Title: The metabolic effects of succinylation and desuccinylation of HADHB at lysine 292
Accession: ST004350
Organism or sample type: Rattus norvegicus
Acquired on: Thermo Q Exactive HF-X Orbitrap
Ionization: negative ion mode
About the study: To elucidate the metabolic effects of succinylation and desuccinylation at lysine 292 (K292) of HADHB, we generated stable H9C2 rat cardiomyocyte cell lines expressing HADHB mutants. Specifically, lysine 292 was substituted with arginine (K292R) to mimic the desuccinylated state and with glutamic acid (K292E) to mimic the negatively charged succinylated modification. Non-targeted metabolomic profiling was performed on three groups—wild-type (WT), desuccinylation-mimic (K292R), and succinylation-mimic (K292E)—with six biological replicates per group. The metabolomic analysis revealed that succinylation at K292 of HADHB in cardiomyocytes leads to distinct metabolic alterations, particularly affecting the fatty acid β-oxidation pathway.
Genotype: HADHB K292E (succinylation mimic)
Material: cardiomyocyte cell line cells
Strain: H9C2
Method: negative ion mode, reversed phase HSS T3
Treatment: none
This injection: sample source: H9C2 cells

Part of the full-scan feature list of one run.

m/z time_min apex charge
252.0878 3.03 8.1e5 -
535.0802 3.03 4.0e5 -
242.2202 3.03 3.4e5 -
89.0297 3.05 3.8e5 -
240.4842 3.05 3.7e5 -
984.3871 3.06 7.2e5 1
186.1127 3.06 5.2e5 -
491.6854 3.07 1.4e6 2
96.9755 3.07 1.0e6 -
163.0392 3.07 1.0e6 -
241.1187 3.07 4.8e5 -
225.0072 3.08 2.5e6 -
108.0442 3.08 6.3e5 -
226.0069 3.08 4.0e5 -
232.9744 3.10 3.6e6 1
184.8855 3.10 6.1e5 -
278.9940 3.10 5.8e5 -
576.9137 3.10 4.1e5 -
187.1334 3.11 3.4e5 -
612.2727 3.12 6.6e5 -
289.0270 3.12 5.7e5 -
79.9554 3.12 4.4e5 -
203.0917 3.12 4.3e5 -
143.9902 3.12 4.1e5 -
167.0341 3.12 3.8e5 -
230.2176 3.12 3.4e5 -
150.0552 3.12 3.4e5 -
154.9182 3.13 3.9e5 -
195.8100 3.15 1.3e6 -
153.0547 3.15 4.7e5 -
309.4581 3.15 4.6e5 -
158.0810 3.16 1.9e6 -
236.0952 3.16 5.9e5 -
329.0464 3.16 5.9e5 -
197.8077 3.17 1.6e6 -
313.0730 3.17 6.9e5 -
529.9485 3.17 4.6e5 -
107.0239 3.17 4.0e5 -
180.0581 3.17 3.4e5 -
308.9573 3.18 1.8e6 -
210.9288 3.18 6.7e5 -
351.0270 3.18 5.9e5 -
79.9563 3.18 5.1e5 -
141.0289 3.18 4.6e5 -
155.0454 3.18 3.9e5 -
163.0917 3.18 3.9e5 -
313.4572 3.18 3.9e5 -
124.0505 3.18 3.8e5 -
238.1076 3.20 1.1e6 -
96.9624 3.20 6.5e5 -
143.0203 3.20 5.1e5 -
314.9046 3.20 3.6e5 -
182.0813 3.20 3.5e5 -
171.0269 3.22 1.4e6 -
125.0596 3.22 5.1e5 -
239.0771 3.23 4.1e6 -
673.3722 3.23 6.4e5 2
215.0916 3.23 5.9e5 -
254.9586 3.23 5.0e5 -
120.0372 3.25 2.6e6 -
149.0236 3.25 1.0e6 -
333.1115 3.25 5.9e5 -
289.5103 3.25 3.4e5 -
479.1949 3.26 2.0e6 1
438.6669 3.26 2.0e6 1
96.9758 3.26 8.3e5 -
146.9650 3.26 6.6e5 -
576.9063 3.26 5.6e5 -
878.3379 3.26 3.4e5 -
410.5634 3.27 1.7e6 -
134.8641 3.27 1.7e6 -
118.0397 3.27 1.3e6 -
856.9932 3.27 6.5e5 -
279.2321 3.27 4.7e5 -
229.1079 3.27 3.6e5 -
192.0657 3.28 3.9e6 1
231.0807 3.30 1.7e6 -
125.0233 3.30 1.6e6 -
185.1542 3.30 8.5e5 -
439.1656 3.30 7.6e5 2
136.8616 3.30 6.5e5 -
121.0384 3.30 5.9e5 -
197.0925 3.30 5.1e5 -
251.0298 3.30 3.6e5 -
185.0813 3.31 2.2e6 1
784.1443 3.31 6.9e5 -
213.0742 3.32 1.1e6 -
189.0290 3.32 6.0e5 -
327.9343 3.32 4.6e5 -
391.5704 3.33 1.2e6 2
181.0088 3.33 6.2e5 -
85.0649 3.33 6.2e5 -
228.2047 3.33 3.5e5 -
209.0451 3.35 4.0e6 1
193.0063 3.35 1.5e6 -
222.0899 3.35 1.3e6 -
268.1165 3.35 1.0e6 -
119.9459 3.35 6.8e5 -
284.0905 3.35 5.5e5 -
277.0173 3.36 4.0e5 -
131.0817 3.36 3.7e5 -
297.9448 3.36 3.6e5 -
309.1014 3.36 3.6e5 -
573.1170 3.37 2.1e6 1
468.1443 3.37 4.3e5 -
565.0504 3.37 4.2e5 -
172.0970 3.38 1.4e6 -
213.9633 3.40 1.5e6 -
529.9420 3.40 3.7e5 -
202.1072 3.41 1.2e6 -
196.1341 3.42 1.8e6 -
296.0931 3.42 1.2e6 -
436.1217 3.42 1.1e6 -
379.0844 3.42 1.0e6 2
96.9757 3.42 7.7e5 -
240.1239 3.42 7.7e5 -
146.0239 3.42 7.2e5 -
372.0868 3.42 6.6e5 -
121.0381 3.42 6.0e5 -
338.0475 3.42 5.0e5 -
240.4842 3.44 4.6e5 -
153.0183 3.44 4.6e5 -
479.1939 3.45 2.2e6 1
301.0471 3.45 4.6e5 -
811.3767 3.46 4.4e5 -
462.1894 3.47 7.3e5 -
417.3215 3.47 3.5e5 -
126.0184 3.47 3.4e5 -
549.1583 3.49 1.7e6 1
385.1289 3.49 8.6e5 -
138.0549 3.49 5.9e5 -
199.0187 3.49 3.7e5 -
313.4572 3.49 3.6e5 -
353.0977 3.50 5.7e5 -
439.0740 3.50 4.8e5 -
576.9063 3.50 4.2e5 -
210.0763 3.50 3.7e5 -
89.0426 3.50 3.5e5 -
344.9782 3.50 3.4e5 -
352.1053 3.51 1.8e6 -
329.0948 3.51 1.7e6 1
179.0342 3.51 1.2e6 -
409.0584 3.51 9.9e5 -
117.0335 3.51 5.8e5 -
233.0924 3.51 3.9e5 -
158.8923 3.51 3.6e5 -
158.0602 3.51 3.5e5 -
471.0615 3.52 1.7e6 -
703.2065 3.52 6.2e5 -
493.0408 3.52 5.8e5 -
863.4669 3.52 5.5e5 -
76.7796 3.52 4.8e5 -
427.0696 3.52 4.0e5 -
535.8716 3.52 3.7e5 -
227.1645 3.52 3.5e5 -
373.0827 3.54 4.4e6 1
273.1245 3.54 2.4e6 1
455.0925 3.54 7.1e5 -
199.0967 3.55 4.1e6 1
127.0755 3.55 1.5e6 -
137.0707 3.55 9.2e5 -
76.7771 3.55 8.5e5 -
172.1417 3.55 7.7e5 -
775.4256 3.55 7.5e5 1
706.3903 3.55 6.5e5 2
231.1405 3.55 4.3e5 -
280.9811 3.55 3.8e5 -
365.0703 3.55 3.5e5 -
449.0773 3.56 2.9e6 1
179.0696 3.56 9.1e5 -
164.0342 3.56 8.0e5 -
411.0600 3.56 7.0e5 -
387.0789 3.56 6.5e5 -
282.2516 3.56 5.9e5 -
95.0492 3.56 3.4e5 -
417.1199 3.57 3.1e6 1
245.0480 3.57 1.1e6 -
414.0775 3.57 7.1e5 -
453.0934 3.57 5.4e5 -
431.0408 3.57 5.1e5 -
307.1667 3.59 8.6e5 -
206.0820 3.59 7.8e5 -
441.0829 3.59 7.6e5 -
775.9244 3.59 7.3e5 2
565.0432 3.59 4.0e5 -
186.8647 3.59 3.7e5 -
153.1022 3.59 3.6e5 -
145.0861 3.60 2.6e6 1
111.0803 3.60 5.7e5 -
270.1166 3.60 3.4e5 -
154.0913 3.61 3.4e6 -
165.0544 3.62 1.8e6 -
198.0815 3.62 1.5e6 -
163.0754 3.62 5.6e5 -
236.0923 3.64 1.0e6 -
139.0753 3.64 4.5e5 -
565.0504 3.64 3.5e5 -
244.9844 3.65 8.0e5 -
195.0647 3.65 6.8e5 -
185.0447 3.65 3.7e5 -
